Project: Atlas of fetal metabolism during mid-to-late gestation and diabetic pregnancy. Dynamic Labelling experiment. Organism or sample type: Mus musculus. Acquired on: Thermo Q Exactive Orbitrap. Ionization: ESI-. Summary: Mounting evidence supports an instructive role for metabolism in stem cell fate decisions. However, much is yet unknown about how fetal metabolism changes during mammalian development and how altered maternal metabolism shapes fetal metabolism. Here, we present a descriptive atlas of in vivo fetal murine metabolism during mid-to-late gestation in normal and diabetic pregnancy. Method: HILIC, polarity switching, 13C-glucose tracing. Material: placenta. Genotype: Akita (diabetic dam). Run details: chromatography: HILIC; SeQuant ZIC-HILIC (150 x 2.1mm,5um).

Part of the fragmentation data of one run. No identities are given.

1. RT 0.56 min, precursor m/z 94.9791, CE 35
76.968:100.00
94.979:67.72

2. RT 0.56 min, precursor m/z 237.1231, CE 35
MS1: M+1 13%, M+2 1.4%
50.919:1.53
51.012:1.50
87.897:2.01
94.013:1.70
193.133:14.62
231.760:1.78
237.123:100.00

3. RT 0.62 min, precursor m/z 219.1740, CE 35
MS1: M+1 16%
75.830:1.01
88.794:1.14
192.374:1.08
219.174:100.00

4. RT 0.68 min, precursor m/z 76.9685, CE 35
59.966:0.84
76.968:100.00

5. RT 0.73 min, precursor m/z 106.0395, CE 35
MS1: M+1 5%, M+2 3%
64.018:7.36
65.013:15.44
65.971:3.20
67.024:2.93
106.040:100.00

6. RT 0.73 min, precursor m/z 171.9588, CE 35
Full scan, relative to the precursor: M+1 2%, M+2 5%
65.995:100.00
78.378:83.70
81.405:69.91
84.803:68.03
116.265:73.34

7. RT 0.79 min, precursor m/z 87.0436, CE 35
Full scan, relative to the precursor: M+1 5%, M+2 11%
53.366:4.00
54.857:4.04
57.981:4.55
59.197:4.00
63.569:3.56
66.789:4.29
69.315:4.81
85.039:5.27
87.044:100.00

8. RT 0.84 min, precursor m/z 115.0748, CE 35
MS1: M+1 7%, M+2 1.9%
58.021:4.30
60.016:4.81
71.012:20.64
71.049:18.25
91.948:5.03
115.075:100.00

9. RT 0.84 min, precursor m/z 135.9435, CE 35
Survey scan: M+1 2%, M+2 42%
79.075:3.39
109.940:100.00
122.879:3.95
135.943:75.34

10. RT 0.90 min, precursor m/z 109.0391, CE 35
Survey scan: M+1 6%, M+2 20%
51.600:82.67
82.060:100.00

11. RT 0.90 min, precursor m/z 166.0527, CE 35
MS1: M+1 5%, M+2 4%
79.956:36.25
80.964:2.49
166.053:100.00

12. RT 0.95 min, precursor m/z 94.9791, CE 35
76.968:100.00
94.979:70.70

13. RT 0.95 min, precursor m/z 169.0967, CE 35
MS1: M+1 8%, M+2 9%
50.899:1.69
71.012:6.38
82.028:2.71
125.095:4.39
140.069:2.74
169.097:100.00

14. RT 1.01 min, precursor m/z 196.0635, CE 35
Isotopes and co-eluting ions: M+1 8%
52.443:8.37
70.683:9.11
77.016:9.11
79.956:12.23
91.184:12.77
196.063:100.00

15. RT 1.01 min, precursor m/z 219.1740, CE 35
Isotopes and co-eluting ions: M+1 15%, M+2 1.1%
219.114:1.75
219.174:100.00
219.197:1.21

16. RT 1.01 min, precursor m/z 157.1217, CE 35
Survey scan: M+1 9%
58.993:2.06
109.070:2.49
113.059:11.76
157.122:100.00

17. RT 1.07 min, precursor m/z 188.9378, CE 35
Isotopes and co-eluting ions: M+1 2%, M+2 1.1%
56.994:76.42
59.984:12.49
59.986:2.40
80.010:5.12
114.963:26.10
135.956:2.42
149.146:2.49
162.056:2.29
162.959:3.17
176.892:2.72
184.160:2.35
188.938:100.00

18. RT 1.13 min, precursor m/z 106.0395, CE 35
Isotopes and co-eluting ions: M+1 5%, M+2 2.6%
56.897:2.78
64.018:4.40
65.013:11.66
69.068:3.07
106.040:100.00

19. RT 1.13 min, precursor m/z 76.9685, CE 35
59.966:0.68
76.968:100.00

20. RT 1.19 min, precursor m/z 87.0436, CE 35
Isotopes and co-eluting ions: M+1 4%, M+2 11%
58.924:4.72
60.425:4.06
60.640:4.57
63.237:4.40
69.198:5.09
83.880:4.98
87.044:100.00

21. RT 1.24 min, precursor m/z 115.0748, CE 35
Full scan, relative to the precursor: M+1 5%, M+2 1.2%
57.965:5.92
61.995:5.56
71.012:22.08
71.049:16.25
94.923:5.36
115.075:100.00

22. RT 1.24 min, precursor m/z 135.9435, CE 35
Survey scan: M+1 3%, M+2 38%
50.076:3.12
65.456:3.55
70.539:3.14
90.659:3.55
109.940:100.00
111.698:3.52
122.191:4.10
135.943:78.61

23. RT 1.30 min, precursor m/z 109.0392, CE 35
54.356:97.17
76.351:97.61
81.972:97.07
83.215:100.00

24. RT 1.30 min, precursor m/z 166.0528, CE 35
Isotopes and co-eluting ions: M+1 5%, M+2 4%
79.956:35.84
80.964:2.61
166.053:100.00

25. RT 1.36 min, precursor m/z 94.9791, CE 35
76.968:100.00
94.979:69.73

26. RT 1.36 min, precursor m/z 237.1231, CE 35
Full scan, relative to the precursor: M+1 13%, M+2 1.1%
78.094:1.52
166.053:2.72
171.887:1.79
193.133:13.00
237.123:100.00

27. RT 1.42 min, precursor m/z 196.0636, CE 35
127.890:14.17
141.816:12.78
153.804:13.70
196.064:100.00

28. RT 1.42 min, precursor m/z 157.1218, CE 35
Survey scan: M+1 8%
59.978:2.03
68.971:2.04
102.946:2.44
113.059:9.29
129.897:2.26
157.122:100.00

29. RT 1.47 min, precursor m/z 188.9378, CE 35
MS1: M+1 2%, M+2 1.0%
50.984:2.57
56.994:68.16
59.984:12.67
80.010:5.31
99.041:3.60
114.963:28.32
162.959:3.06
188.938:100.00

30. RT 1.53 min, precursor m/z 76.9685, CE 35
59.966:0.68
76.968:100.00

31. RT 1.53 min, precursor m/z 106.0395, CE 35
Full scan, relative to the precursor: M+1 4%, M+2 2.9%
64.018:10.96
65.013:11.06
73.887:3.56
100.915:4.24
106.039:100.00

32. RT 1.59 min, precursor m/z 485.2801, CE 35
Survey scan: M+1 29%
53.918:0.99
53.921:4.86
469.251:0.55
485.280:100.00

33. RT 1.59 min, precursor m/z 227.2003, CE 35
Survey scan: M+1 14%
227.200:100.00

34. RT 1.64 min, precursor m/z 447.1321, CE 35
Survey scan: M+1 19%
78.958:4.70
148.999:2.62
179.010:0.73
417.120:0.89
447.132:100.00

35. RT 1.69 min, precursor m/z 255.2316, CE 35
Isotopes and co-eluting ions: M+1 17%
51.909:0.50
255.232:100.00

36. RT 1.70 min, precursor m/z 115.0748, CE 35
71.012:9.92
71.049:9.88
83.917:3.08
115.075:100.00

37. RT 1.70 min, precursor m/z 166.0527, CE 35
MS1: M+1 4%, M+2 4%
79.956:35.94
80.964:3.90
166.053:100.00

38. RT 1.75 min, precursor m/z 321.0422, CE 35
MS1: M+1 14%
52.895:8.03
57.007:7.75
58.028:14.38
75.944:9.03
79.956:39.40
79.960:10.36
80.963:13.21
119.049:12.34
121.028:35.28
122.031:36.25
136.048:10.27
204.922:9.96
242.089:100.00
259.851:11.36
278.247:13.22
299.154:11.09

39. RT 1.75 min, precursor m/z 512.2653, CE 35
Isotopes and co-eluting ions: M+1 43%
57.144:92.68
61.622:59.18
63.411:51.66
63.979:46.73
91.181:66.36
91.186:100.00
99.852:59.18
103.551:60.06
161.599:60.89
211.359:58.94
300.705:61.52
386.592:74.76

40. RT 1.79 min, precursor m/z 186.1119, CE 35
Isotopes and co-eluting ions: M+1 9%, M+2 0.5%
97.064:6.51
125.096:100.00
142.122:6.98
168.102:3.31
186.112:77.25

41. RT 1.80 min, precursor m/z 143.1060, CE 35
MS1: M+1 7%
99.043:2.08
143.106:100.00

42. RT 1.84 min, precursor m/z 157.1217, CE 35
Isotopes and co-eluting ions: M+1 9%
58.002:0.63
108.025:0.71
113.059:0.96
157.122:100.00

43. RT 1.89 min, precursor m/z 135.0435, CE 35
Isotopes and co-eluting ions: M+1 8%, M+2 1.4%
91.054:11.15
101.873:2.11
107.049:4.84
108.020:4.77
135.044:100.00

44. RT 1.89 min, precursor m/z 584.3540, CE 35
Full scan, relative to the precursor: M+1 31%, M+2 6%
78.957:34.64
96.968:6.79
110.984:3.21
111.955:5.53
124.999:24.55
152.994:63.53
163.015:3.82
179.010:4.51
180.018:10.42
238.084:3.00
283.263:100.00
437.266:6.67
463.280:3.41
492.309:3.76

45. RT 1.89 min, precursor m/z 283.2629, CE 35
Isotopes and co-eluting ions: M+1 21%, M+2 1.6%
167.008:0.56
221.189:1.28
235.069:0.58
283.262:100.00

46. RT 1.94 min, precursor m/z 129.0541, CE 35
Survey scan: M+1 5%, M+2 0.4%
58.992:14.17
68.994:14.73
85.028:2.86
101.059:6.57
129.054:100.00

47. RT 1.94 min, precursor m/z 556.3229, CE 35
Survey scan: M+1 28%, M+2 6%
78.957:32.50
96.968:7.01
110.983:3.26
111.955:5.85
124.999:23.58
151.015:3.06
152.994:62.01
163.015:5.09
179.010:3.65
180.018:10.75
255.232:100.00
409.234:7.27
435.250:4.08
464.275:4.33

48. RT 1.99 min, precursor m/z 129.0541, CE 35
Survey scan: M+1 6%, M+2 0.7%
69.033:3.44
85.064:100.00

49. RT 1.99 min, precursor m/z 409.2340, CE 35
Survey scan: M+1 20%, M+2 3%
78.957:30.47
96.968:3.01
152.994:100.00
255.232:3.95

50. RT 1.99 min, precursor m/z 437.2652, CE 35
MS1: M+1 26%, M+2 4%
78.957:31.27
152.994:100.00

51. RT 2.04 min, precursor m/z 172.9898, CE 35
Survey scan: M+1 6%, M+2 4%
79.956:11.82
93.033:100.00
172.990:59.52

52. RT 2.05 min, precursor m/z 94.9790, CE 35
76.968:100.00
94.979:63.96

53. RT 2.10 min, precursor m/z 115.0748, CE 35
59.984:3.69
71.012:23.24
71.049:11.91
107.913:3.27
115.075:100.00

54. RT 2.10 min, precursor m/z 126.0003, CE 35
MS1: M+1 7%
52.049:41.11
62.053:37.13
70.028:49.73
82.028:45.58
98.023:100.00

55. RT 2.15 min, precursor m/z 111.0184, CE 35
59.064:18.31
83.049:29.30
111.018:100.00

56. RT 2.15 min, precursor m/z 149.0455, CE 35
57.006:13.97
77.957:16.58
78.957:100.00

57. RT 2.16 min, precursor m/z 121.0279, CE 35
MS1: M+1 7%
78.065:1.47
79.956:2.42
93.033:8.94
108.020:2.32
121.028:100.00

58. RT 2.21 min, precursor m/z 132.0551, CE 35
65.690:3.98
68.994:4.62
71.016:3.80
110.538:5.23
115.919:100.00

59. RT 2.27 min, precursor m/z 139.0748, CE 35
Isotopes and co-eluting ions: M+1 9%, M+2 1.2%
79.956:6.54
80.963:2.14
96.959:2.71
134.105:1.52
139.075:100.00

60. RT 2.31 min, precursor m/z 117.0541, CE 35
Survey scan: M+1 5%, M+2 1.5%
57.993:2.20
59.012:13.53
60.992:3.34
71.049:44.78
73.028:22.95
99.924:9.09
117.054:100.00
